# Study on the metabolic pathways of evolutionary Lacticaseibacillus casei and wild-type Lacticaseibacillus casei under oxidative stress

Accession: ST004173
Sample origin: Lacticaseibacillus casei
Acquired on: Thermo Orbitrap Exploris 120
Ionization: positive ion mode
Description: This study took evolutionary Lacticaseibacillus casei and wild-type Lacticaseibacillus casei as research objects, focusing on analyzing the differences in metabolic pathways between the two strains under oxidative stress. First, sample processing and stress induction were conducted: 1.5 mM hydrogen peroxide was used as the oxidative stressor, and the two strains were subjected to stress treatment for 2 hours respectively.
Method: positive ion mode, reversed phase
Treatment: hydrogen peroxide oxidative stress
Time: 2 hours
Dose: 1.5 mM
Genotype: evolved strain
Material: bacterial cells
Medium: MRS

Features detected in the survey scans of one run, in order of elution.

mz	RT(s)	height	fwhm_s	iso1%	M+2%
353.167	39	5.6e6	2	-	-
225.016	39	5.2e6	3	-	-
367.135	39	4.9e6	3	21	-
441.100	39	4.2e6	3	15	-
547.198	39	3.8e6	2	29	-
259.171	39	3.5e6	2	30	-
294.640	39	3.0e6	2	-	-
462.182	39	2.9e6	3	-	-
146.118	39	2.6e6	2	-	-
312.129	39	2.4e6	2	-	-
319.124	39	2.3e6	3	-	-
97.028	39	2.2e6	4	-	-
338.156	39	2.2e6	3	-	-
280.103	39	2.1e6	2	-	-
219.047	39	1.2e7	4	10	-
306.049	39	9.9e6	2	-	-
292.114	39	8.2e6	3	-	-
208.616	39	7.7e6	2	23	-
489.193	39	7.6e6	2	20	-
136.043	39	7.0e6	2	-	-
279.047	39	5.4e6	3	-	-
336.140	39	5.3e6	3	15	-
138.055	39	4.9e6	3	-	-
127.039	39	3.1e6	5	-	-
207.621	39	2.7e6	2	-	-
448.167	39	1.9e6	5	-	-
100.076	39	8.9e6	4	-	-
145.050	39	5.1e6	4	-	-
524.164	39	4.0e6	2	-	-
360.150	39	3.8e6	3	-	-
377.130	39	3.2e6	3	-	-
163.060	39	2.2e6	4	-	-
381.079	40	1.4e7	3	15	8
191.103	40	6.3e6	3	-	-
416.225	40	4.3e6	2	-	-
134.081	40	3.8e6	3	-	-
235.021	40	2.9e6	3	-	-
204.030	40	2.5e6	2	-	-
161.092	40	2.2e6	2	-	-
117.068	40	2.2e6	2	-	-
